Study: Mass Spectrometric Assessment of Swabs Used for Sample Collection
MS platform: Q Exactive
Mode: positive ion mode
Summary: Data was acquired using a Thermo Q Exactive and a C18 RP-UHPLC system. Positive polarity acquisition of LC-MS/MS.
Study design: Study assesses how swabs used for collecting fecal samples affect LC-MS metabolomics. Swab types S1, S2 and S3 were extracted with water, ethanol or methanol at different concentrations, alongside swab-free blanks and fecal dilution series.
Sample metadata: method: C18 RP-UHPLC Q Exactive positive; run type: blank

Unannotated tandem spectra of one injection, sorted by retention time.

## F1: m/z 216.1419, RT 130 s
m/z 92.0526 intensidad 155;
m/z 133.9278 intensidad 31;
m/z 134.9542 intensidad 32;
m/z 151.9382 intensidad 127;
m/z 151.9674 intensidad 18;
m/z 152.9652 intensidad 141;
m/z 157.0269 intensidad 70;
m/z 176.1470 intensidad 119;
m/z 192.9461 intensidad 22;
m/z 216.1420 intensidad 1000

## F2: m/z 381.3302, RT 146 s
m/z 54.0552 intensidad 34;
m/z 96.1352 intensidad 48;
m/z 102.0698 intensidad 38;
m/z 129.0480 intensidad 103;
m/z 145.0427 intensidad 328;
m/z 286.9055 intensidad 51;
m/z 381.3298 intensidad 1000

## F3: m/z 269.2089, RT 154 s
m/z 69.0704 intensidad 74;
m/z 70.0585 intensidad 61;
m/z 90.1092 intensidad 64;
m/z 95.0859 intensidad 70;
m/z 113.9638 intensidad 145;
m/z 131.9746 intensidad 78;
m/z 141.9587 intensidad 127;
m/z 159.9693 intensidad 80;
m/z 261.0282 intensidad 61;
m/z 269.2091 intensidad 1000

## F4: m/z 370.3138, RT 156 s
m/z 54.9626 intensidad 31;
m/z 78.0372 intensidad 357;
m/z 91.0574 intensidad 52;
m/z 95.0160 intensidad 37;
m/z 108.0476 intensidad 56;
m/z 109.0311 intensidad 36;
m/z 136.0420 intensidad 216;
m/z 242.8456 intensidad 39;
m/z 370.3144 intensidad 1000

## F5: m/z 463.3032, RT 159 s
m/z 53.0839 intensidad 49;
m/z 115.0753 intensidad 113;
m/z 164.1628 intensidad 60;
m/z 173.0812 intensidad 66;
m/z 298.0374 intensidad 70;
m/z 417.1394 intensidad 70;
m/z 463.3030 intensidad 1000

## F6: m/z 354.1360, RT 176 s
m/z 57.0704 intensidad 55;
m/z 65.9797 intensidad 46;
m/z 108.9507 intensidad 52;
m/z 156.9951 intensidad 661;
m/z 175.0057 intensidad 676;
m/z 218.9958 intensidad 1000;
m/z 237.0066 intensidad 130;
m/z 241.1377 intensidad 54;
m/z 242.0105 intensidad 111;
m/z 331.1190 intensidad 204

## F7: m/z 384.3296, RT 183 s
m/z 78.8772 intensidad 29;
m/z 92.0527 intensidad 120;
m/z 259.2960 intensidad 31;
m/z 349.0511 intensidad 36;
m/z 384.3299 intensidad 1000

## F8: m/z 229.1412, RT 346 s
m/z 148.0870 intensidad 47;
m/z 164.9914 intensidad 17;
m/z 179.0077 intensidad 22;
m/z 205.0043 intensidad 13;
m/z 207.0015 intensidad 78;
m/z 207.0193 intensidad 38;
m/z 211.1264 intensidad 404;
m/z 212.1286 intensidad 24;
m/z 229.1414 intensidad 1000

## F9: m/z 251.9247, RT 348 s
m/z 90.9770 intensidad 99;
m/z 148.9774 intensidad 606;
m/z 184.8890 intensidad 240;
m/z 202.0041 intensidad 95;
m/z 202.0290 intensidad 555;
m/z 211.0298 intensidad 96;
m/z 228.0191 intensidad 110;
m/z 228.9093 intensidad 522;
m/z 229.0178 intensidad 281;
m/z 229.0401 intensidad 1000

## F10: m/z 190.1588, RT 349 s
m/z 62.9295 intensidad 99;
m/z 103.9556 intensidad 99;
m/z 121.9663 intensidad 1000;
m/z 139.9771 intensidad 166;
m/z 140.9910 intensidad 370;
m/z 148.0870 intensidad 94;
m/z 148.9773 intensidad 458;
m/z 167.0243 intensidad 184;
m/z 181.0036 intensidad 225;
m/z 190.1594 intensidad 288

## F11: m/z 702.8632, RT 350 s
m/z 90.9767 intensidad 468;
m/z 158.9643 intensidad 547;
m/z 226.9518 intensidad 1000;
m/z 362.9263 intensidad 112

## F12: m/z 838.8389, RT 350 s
m/z 90.9767 intensidad 461;
m/z 158.9643 intensidad 586;
m/z 216.9235 intensidad 57;
m/z 226.9518 intensidad 1000;
m/z 362.9274 intensidad 176;
m/z 430.9134 intensidad 63

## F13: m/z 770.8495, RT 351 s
m/z 80.9480 intensidad 39;
m/z 90.9768 intensidad 491;
m/z 158.9644 intensidad 618;
m/z 216.9232 intensidad 82;
m/z 226.9518 intensidad 1000;
m/z 294.9392 intensidad 31;
m/z 362.9271 intensidad 177

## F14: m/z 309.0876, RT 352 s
m/z 90.9768 intensidad 74;
m/z 121.9665 intensidad 43;
m/z 186.9930 intensidad 44;
m/z 210.0093 intensidad 57;
m/z 227.0356 intensidad 142;
m/z 228.0195 intensidad 114;
m/z 229.0148 intensidad 125;
m/z 268.0620 intensidad 1000;
m/z 269.0659 intensidad 55;
m/z 309.0888 intensidad 85
